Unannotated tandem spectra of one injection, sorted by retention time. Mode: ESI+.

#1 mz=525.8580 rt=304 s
114.0913 100
114.0994 41
128.0701 14
209.1642 20
210.1445 25
227.1770 31
228.1594 44
268.2133 49
276.7260 13
282.1947 14
322.2620 12
323.2272 11
324.7585 39
324.7715 12
325.2574 19
331.7436 11
340.2609 29
340.7606 12
341.2454 23
341.2593 21
357.2893 11
381.2961 21
381.3174 12
381.8034 25
386.2450 14
387.8067 13
388.2884 28
396.8091 11
397.7974 12
439.3631 19
453.3427 44
453.3632 24
453.8408 27
454.3443 32
471.3602 20
517.8848 11

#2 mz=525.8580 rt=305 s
114.0892 100
114.0966 75
131.1183 26
210.1517 35
226.1465 14
226.1965 21
227.1728 29
227.1805 58
228.1585 53
241.1572 15
244.1990 17
268.2149 89
268.7106 24
281.7129 24
283.7156 18
322.2494 33
324.7512 31
325.2695 25
331.2495 15
331.7433 19
333.2753 24
340.2650 61
341.2442 57
342.2628 29
381.2933 25
381.3082 39
381.7888 23
381.8085 23
396.7997 16
405.3289 16
439.3696 18
452.8394 15
453.3403 40
453.8492 72
454.3363 24
467.3225 16

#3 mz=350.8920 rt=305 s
96.0829 10
100.1118 13
107.0905 5
114.0922 100
133.0987 4
145.0768 8
148.1181 7
148.1273 6
148.1392 5
155.1274 5
209.1639 5
209.1740 5
210.1466 6
213.1976 6
226.1970 5
230.2212 6
311.1736 16
311.1915 18
323.2453 7
326.2727 4
326.2938 9
333.2150 5
333.2266 4

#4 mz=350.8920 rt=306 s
96.0811 9
96.0931 6
100.0792 7
100.1087 13
100.1152 19
110.0639 5
111.0458 12
111.0760 6
114.0902 100
114.0972 62
119.0867 6
141.1118 8
148.1285 12
155.1312 12
182.1510 10
187.1107 7
196.1649 10
196.1765 21
205.9829 5
207.1095 7
209.1643 10
210.1532 5
213.1981 11
214.1995 6
220.1856 10
227.1710 10
241.1152 5
252.1652 6
278.1181 6
293.1106 5
309.2560 5
311.1895 19
322.2512 8
324.2307 6
326.2861 15
334.1669 7

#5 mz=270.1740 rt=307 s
74.0237 13
77.0402 7
79.0532 6
82.0642 5
83.0851 10
97.0663 7
97.1049 7
99.0799 6
100.1109 9
100.1178 8
114.0927 100
115.0941 8
115.1003 5
131.1231 4
138.1288 7
142.1224 5
142.1306 9
156.1016 22
156.1123 6
168.1436 4
170.1585 5
171.0651 5
196.1714 7
199.1873 5
225.1652 6
238.2221 4

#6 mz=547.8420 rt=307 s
114.0902 90
114.0960 87
166.1400 69
257.1135 81
260.1633 51
309.2670 48
324.7557 100
337.2187 88
338.2325 81
338.7347 58
341.2514 50
447.9261 66
483.8508 54
486.3584 97
505.2131 92
505.2585 76
516.3895 53
517.8895 81
530.2474 58
530.3894 52
539.3818 57
539.8298 50

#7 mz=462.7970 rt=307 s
96.0798 14
100.1100 17
112.1178 16
114.0582 19
114.0894 32
114.0961 100
182.1622 14
196.1331 16
196.1718 31
210.1495 96
210.1642 18
211.1482 13
213.1618 16
213.1987 14
213.2110 12
224.1444 12
227.0709 13
228.1747 11
263.1714 17
263.2111 13
268.1918 11
268.2083 15
268.2177 36
277.2311 10
277.2410 12
322.2482 12
324.7555 22
326.2739 22
333.2638 15
333.7720 13
341.2470 17
389.8165 16
397.6807 14
427.1914 14
435.3367 19
453.3517 32

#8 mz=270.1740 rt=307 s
55.0537 4
71.0857 4
74.0262 14
79.0554 7
83.0913 6
91.0570 6
99.0782 4
108.0651 4
114.0920 100
115.1141 6
121.0344 4
126.1304 5
136.1151 6
138.1291 8
152.0615 5
154.0971 4
156.0990 26
156.1085 13
196.1696 15
196.1791 9
199.1814 4
211.1011 4
213.1980 7
225.1581 5
255.2464 10

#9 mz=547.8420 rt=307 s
86.0993 100
114.0889 43
116.1071 62
138.0989 53
174.0968 68
228.1567 63
252.2062 69
307.2516 56
321.2291 48
331.7490 58
340.7471 65
381.8078 43
390.3228 43
483.8414 57
530.2637 54

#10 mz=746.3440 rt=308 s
110.0728 2
156.0769 11
376.1623 8
377.1635 1
521.2173 1
728.3411 6
729.3464 3
746.3513 100

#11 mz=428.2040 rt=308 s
84.0853 5
100.1126 8
114.0943 18
138.1278 6
166.1237 26
178.1403 6
184.1394 5
209.1756 7
210.1501 100
211.1465 4
211.1556 5
227.1792 15
228.1708 8
265.2283 10
266.2150 93
267.2088 9
283.2322 6
284.2196 6
297.1950 5
301.2533 15
383.1805 6
393.2638 4
410.3040 7

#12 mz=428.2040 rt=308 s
100.1105 9
111.0443 6
114.0907 14
128.0689 9
130.0744 4
138.1291 4
140.0718 6
166.1248 23
209.1652 7
210.1487 66
210.1601 23
211.1509 4
227.1757 6
227.1865 5
228.1600 16
244.2090 4
249.1862 9
265.2293 9
266.2136 100
267.2152 8
267.2252 7
283.2372 8
284.2251 22
301.2502 13
393.2744 6
393.2930 6
410.2919 6

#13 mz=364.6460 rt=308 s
81.0732 4
91.0576 5
93.0687 5
105.0690 12
110.0719 100
118.0664 13
120.0827 9
121.1028 5
130.0686 5
133.1018 26
133.1087 7
136.0757 8
146.0606 10
156.0772 66
180.1312 5
180.1383 9
180.1484 4
203.0838 11
307.1545 13
347.1849 20

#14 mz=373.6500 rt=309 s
91.0535 7
93.0707 5
105.0706 11
107.0840 4
110.0715 100
111.0787 5
118.0686 6
120.0816 5
132.0815 5
133.1010 17
133.1088 6
136.0745 6
146.0556 5
146.0620 15
151.1125 6
156.0772 98
157.0875 6
176.0941 5
180.1408 19
193.1009 5
203.0817 13
203.0932 6

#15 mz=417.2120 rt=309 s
89.0598 62
112.1120 7
114.0900 16
114.0992 14
131.0711 12
133.0868 100
144.0689 7
144.0762 20
148.1242 10
166.0829 14
175.1053 8
177.1137 53
178.1176 7
188.0975 15
207.0640 8
210.1535 8
220.1567 8
225.1458 8
228.1545 10
243.1266 8
263.2302 9
328.6639 8
342.3005 7
347.2028 9
417.2122 21

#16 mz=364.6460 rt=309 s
83.0647 5
83.0699 4
91.0533 6
93.0772 4
105.0680 15
105.0752 5
109.0662 7
110.0715 80
111.0761 5
118.0688 10
119.0822 5
120.0815 9
121.0984 6
124.0738 5
132.0871 5
133.1019 21
134.1016 4
134.1108 6
142.0699 5
146.0654 5
149.1006 5
151.1156 11
156.0775 100
157.0830 5
180.1356 6
180.1448 13
203.0794 6
203.0950 4
220.1245 5
289.1456 12
307.1500 11
347.1831 37
347.1986 11

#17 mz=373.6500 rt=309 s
81.0694 4
91.0519 5
93.0442 9
105.0694 13
110.0714 94
118.0659 11
120.0830 10
132.0827 5
133.0993 7
133.1074 9
136.0749 12
146.0586 18
151.1172 10
156.0778 100
157.0822 12
180.1366 10
180.1457 16
203.0847 11
260.1103 5

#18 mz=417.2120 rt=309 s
89.0602 100
89.0674 14
107.0863 7
108.0885 7
114.0952 49
121.0276 7
122.0674 7
133.0832 27
133.0956 21
144.0713 12
144.0786 22
148.1236 14
153.0949 8
177.1116 16
177.1227 11
208.1257 8
208.1373 8
210.1481 19
210.1693 11
213.1986 11
221.1288 7
221.1407 7
228.1501 7
268.2124 7
335.1724 10
344.3159 8
358.2014 7
417.2106 30

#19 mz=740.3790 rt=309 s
129.0655 19
146.0608 32
147.0776 8
268.1933 19
292.1305 52
293.1328 5
473.2044 13
541.3064 5
559.3135 100
560.3185 25

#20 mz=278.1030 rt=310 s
173.0583 4
201.0482 100
260.1982 6

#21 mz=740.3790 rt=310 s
129.0670 24
146.0614 33
147.0770 9
268.1917 26
292.1295 50
293.1350 4
473.2068 14
541.3041 5
559.3140 100
560.3210 21

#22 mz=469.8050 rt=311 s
114.0899 100
114.0966 68
115.0948 12
196.1698 18
209.1677 11
210.1488 30
212.1750 12
220.1863 17
220.1943 6
227.1797 15
228.1597 44
229.1676 6
245.1847 11
268.2145 65
268.7176 11
275.2028 12
276.7211 9
276.7346 19
309.2616 7
322.2531 19
323.2434 9
324.7559 46
325.2595 23
325.7775 6
326.2893 8
331.7502 9
333.2712 7
341.2433 15
341.2607 10
358.2779 10
370.2285 11
435.3459 8
436.3109 7
436.3500 7
437.3184 6
453.3419 8

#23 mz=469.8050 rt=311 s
100.1142 5
114.0920 100
115.0959 6
155.1336 5
196.1685 4
209.1629 7
210.1507 17
212.1778 7
213.1965 6
219.1617 5
220.1810 4
226.1902 4
227.1726 5
228.1618 34
245.1865 4
268.2158 33
268.7119 8
276.7296 12
277.2268 6
317.7550 4
322.2476 14
323.2357 5
323.2551 6
324.7560 18
325.2534 5
325.2676 7
326.2791 6
336.2319 5
341.2454 12
397.2958 5
435.3436 11
436.3222 11
437.3228 5
439.3677 13

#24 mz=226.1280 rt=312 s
120.0839 4
144.0802 9
157.0857 20
157.0962 11
158.0965 10
170.0983 15
171.1062 13
172.1124 7
182.0983 5
183.1057 10
184.1120 9
195.1044 7
196.1109 66
196.1211 32
197.1128 6
197.1197 5
210.1277 65
210.1375 19
211.1362 100
212.1353 5

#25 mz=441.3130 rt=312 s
100.1124 8
114.0918 39
128.0714 14
142.1260 10
164.0712 7
170.1501 11
170.1600 11
174.1481 7
184.1645 7
197.1674 7
198.1488 71
198.1628 15
207.0660 8
209.1662 27
210.1501 100
211.1514 8
219.1613 7
227.1832 21
228.1586 13
238.1816 19
244.2045 19
245.2105 8
256.1923 62
297.2473 12
297.2578 24
298.2575 9
314.2919 8
315.2886 7
336.2181 8
337.2113 7
337.2303 8
341.2460 8
352.2520 17
370.2615 89
424.3006 8
424.3238 10

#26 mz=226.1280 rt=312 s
156.0794 6
157.0868 18
157.0954 17
158.0961 5
168.0760 6
168.0856 5
170.0921 6
170.1026 12
171.1081 9
182.0988 17
183.1000 9
196.1130 100
197.1184 7
210.1277 51
211.1352 88
212.1390 9
224.1417 5

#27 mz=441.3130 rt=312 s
100.1115 15
100.1193 8
114.0923 48
114.1013 7
126.0870 7
160.1014 8
170.1514 11
170.1607 9
176.1135 7
182.1548 15
182.1646 8
198.1487 48
209.1694 8
210.1508 66
211.1540 13
227.1733 7
228.1632 44
238.1049 7
238.1826 25
244.2000 7
256.1919 56
297.2519 18
297.2636 16
314.2797 12
314.2965 19
315.2843 7
336.2236 13
337.2161 14
341.2449 12
352.2523 19
370.2616 100
370.2859 12
376.1318 8
401.2023 7
424.2993 7
425.3315 7

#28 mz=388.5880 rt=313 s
96.0762 5
96.0854 11
100.1151 8
114.0916 100
114.0982 35
115.1030 4
148.1201 7
155.1277 8
155.1411 6
164.1410 4
182.1561 7
196.1700 10
209.1653 11
210.1496 7
213.1952 15
220.1821 12
226.1960 5
227.1811 12
228.1580 4
228.1662 5
245.1849 5
268.2119 8
308.1989 6
309.1747 5
322.2507 9
323.2305 4
326.2830 11
335.2423 5
340.2697 4

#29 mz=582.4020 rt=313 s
100.1139 24
114.0879 49
114.0945 50
114.1005 25
210.1465 23
227.1773 45
228.1612 40
323.2445 20
324.7684 34
331.7461 26
340.2674 35
341.2448 43
341.2621 45
358.2737 29
381.7969 27
388.2812 20
388.2967 26
389.8132 20
396.8160 29
397.3020 36
437.8515 18
444.8279 25
453.3362 46
453.8359 60
453.8522 32
501.8713 18
509.8852 100
510.3797 58
510.8793 51
516.8727 26
552.4471 26
567.4285 21
568.3987 34
573.4265 35
573.9285 55
574.4203 51

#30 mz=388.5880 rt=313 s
96.0821 5
100.1157 7
114.0919 100
115.0943 4
148.1229 7
148.1308 8
155.1315 5
196.1638 5
197.1696 4
209.1667 9
210.1507 14
210.1703 6
212.1714 5
213.1947 6
220.1837 7
226.1895 4
227.1808 9
228.1672 9
268.2169 6
322.2532 7
323.2371 6
326.2811 12

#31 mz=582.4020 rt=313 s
114.0925 100
196.1675 17
209.1666 19
210.1478 46
227.1749 31
228.1568 43
228.1674 46
324.7566 28
331.7424 18
332.2575 18
340.2612 36
341.2440 58
381.2914 27
388.2846 34
390.3090 20
396.8008 36
436.3161 25
439.3585 16
444.8231 30
453.3396 29
453.8487 43
454.3273 36
454.3519 18
460.3483 17
501.8698 16
508.8675 16
509.8695 19
509.8992 27
510.3793 59
510.4131 16
510.8734 48
511.3866 22
516.8777 25
566.4498 18
573.4175 18
573.9220 68

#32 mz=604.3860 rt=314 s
600.0576 100

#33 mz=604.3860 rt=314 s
390.8188 90
540.3859 100

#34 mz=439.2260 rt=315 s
74.0629 11
89.0583 83
89.0659 50
100.1165 13
114.0953 37
133.0849 100
166.0857 17
177.1084 28
177.1220 31
182.1624 11
194.1226 12
210.1453 14
213.1968 18
220.1889 19
221.1295 12
221.1385 14
227.1718 19
260.2002 13
261.1230 12
263.1153 10
265.1702 10
284.2225 10
288.2002 13
295.1562 12
340.2548 15
391.1896 10
394.2558 10
419.2199 10
421.3711 11
439.2299 45

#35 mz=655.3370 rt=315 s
342.2470 59
454.3324 39
455.3347 32
510.4035 36
511.3999 36
637.4695 100
638.4790 69

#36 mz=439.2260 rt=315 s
89.0625 75
99.0128 9
100.1120 15
111.1109 6
114.0884 24
114.0938 16
131.0843 7
133.0860 100
140.1114 8
144.0781 55
147.1264 6
150.1085 18
177.1102 38
182.1584 11
187.1057 11
188.0967 10
206.1298 7
210.1520 11
215.1122 10
231.2645 6
277.2133 7
283.1413 8
306.1656 7
309.2467 7
347.1655 10
375.9948 7
381.1250 7
421.2113 14
421.2807 14
422.2877 8
439.2207 33

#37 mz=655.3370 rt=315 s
636.4776 22
637.4730 100
637.5005 21

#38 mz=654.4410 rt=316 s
114.0890 9
114.0970 5
228.1590 14
228.1735 4
323.2354 4
326.2863 5
340.2525 5
340.2686 10
341.2434 49
341.2632 14
341.2830 5
358.2789 5
410.3160 5
413.3461 5
436.3176 5
453.3446 8
454.3305 40
455.3224 6
455.3465 4
471.3572 4
509.4024 6
510.3982 7
510.4254 6
523.3864 22
524.3605 11
524.3843 7
526.4319 5
596.9165 4
618.4625 4
636.4713 100
637.4662 61
637.4926 13
638.4528 10

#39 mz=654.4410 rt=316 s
114.0934 16
184.0748 11
209.1736 5
228.1608 30
323.2352 9
340.2542 12
340.2671 5
341.2474 43
358.2707 10
410.3217 5
411.2974 5
413.3346 4
413.3526 5
453.3413 8
453.3542 4
454.3270 39
454.3462 9
455.3352 12
509.3851 4
509.4118 11
510.3872 5
510.4213 4
523.3934 19
524.3748 7
524.3959 10
618.4539 4
619.4531 8
632.9400 4
636.4713 100
637.4644 63
637.4935 22
638.4554 7

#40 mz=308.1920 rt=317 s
179.1317 4
262.2174 10
290.2117 100
291.2145 14

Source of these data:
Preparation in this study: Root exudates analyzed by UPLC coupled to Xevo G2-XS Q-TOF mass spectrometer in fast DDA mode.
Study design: Root exudates of about 19 cover crop species were profiled by untapped LC-MS/MS in data-dependent acquisition mode. Each species has about three replicates, alongside pooled QC and blank samples. The design supports comparing exudate profiles between species.
Run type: pooled QC
Project: CoverCrop RootExudates LCMS/MS DDA
Accession: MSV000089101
